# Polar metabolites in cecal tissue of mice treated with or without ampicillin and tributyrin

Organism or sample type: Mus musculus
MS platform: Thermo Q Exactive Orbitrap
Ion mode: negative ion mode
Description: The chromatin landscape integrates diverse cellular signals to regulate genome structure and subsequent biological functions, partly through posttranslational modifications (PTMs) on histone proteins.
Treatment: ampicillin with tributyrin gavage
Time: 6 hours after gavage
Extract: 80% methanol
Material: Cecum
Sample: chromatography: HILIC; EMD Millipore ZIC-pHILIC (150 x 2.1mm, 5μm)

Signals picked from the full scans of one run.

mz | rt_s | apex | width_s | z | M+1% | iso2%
200.986 | 1009 | 7.5e4 | 14 | - | - | -
433.044 | 1009 | 6.8e4 | 18 | - | - | -
525.035 | 1009 | 2.2e5 | 14 | 1 | 25 | -
806.233 | 1009 | 9.5e4 | 20 | - | - | -
519.157 | 1009 | 7.5e4 | 22 | 1 | 28 | -
480.156 | 1009 | 7.1e4 | 16 | 1 | 27 | -
701.192 | 1011 | 1.5e5 | 18 | - | - | -
497.115 | 1011 | 8.1e4 | 18 | 1 | 25 | -
505.167 | 1011 | 6.3e4 | 18 | - | - | -
182.997 | 1012 | 2.3e5 | 14 | - | - | -
90.028 | 1012 | 2.1e5 | 206 | - | - | -
207.051 | 1012 | 1.8e5 | 29 | - | - | -
266.968 | 1012 | 8.5e4 | 14 | - | - | -
262.057 | 1012 | 8.1e4 | 16 | - | - | -
143.035 | 1012 | 6.8e4 | 9 | - | - | -
148.044 | 1012 | 6.7e4 | 22 | - | - | -
691.212 | 1013 | 3.1e5 | 21 | - | - | -
669.205 | 1013 | 9.8e4 | 12 | 2 | 66 | -
690.215 | 1013 | 8.6e4 | 21 | - | - | -
203.104 | 1014 | 1.7e5 | 14 | - | - | -
133.063 | 1014 | 1.6e5 | 5 | - | - | -
353.073 | 1014 | 8.7e4 | 22 | - | - | -
779.207 | 1014 | 6.7e4 | 18 | 1 | 28 | -
132.964 | 1016 | 2.1e5 | 9 | - | - | -
560.140 | 1016 | 3.2e5 | 18 | 1 | 20 | -
692.214 | 1016 | 1.4e5 | 18 | 1 | 38 | -
673.201 | 1016 | 1.0e5 | 20 | 1 | 33 | -
835.214 | 1016 | 8.1e4 | 12 | 1 | 29 | 24
117.008 | 1018 | 8.7e4 | 22 | - | - | -
243.044 | 1018 | 5.7e4 | 20 | - | - | -
799.237 | 1018 | 2.0e5 | 14 | 1 | 38 | 12
72.994 | 1019 | 3.7e5 | 20 | - | - | -
629.135 | 1020 | 2.7e5 | 16 | 1 | 25 | -
274.025 | 1021 | 2.7e5 | 13 | - | - | -
132.965 | 1021 | 2.2e5 | 9 | - | - | -
349.022 | 1021 | 8.6e4 | 14 | - | - | -
159.011 | 1021 | 6.1e4 | 18 | - | - | -
72.993 | 1023 | 4.1e5 | 20 | - | - | -
289.033 | 1023 | 1.9e5 | 20 | - | - | -
230.991 | 1023 | 7.8e4 | 11 | - | - | -
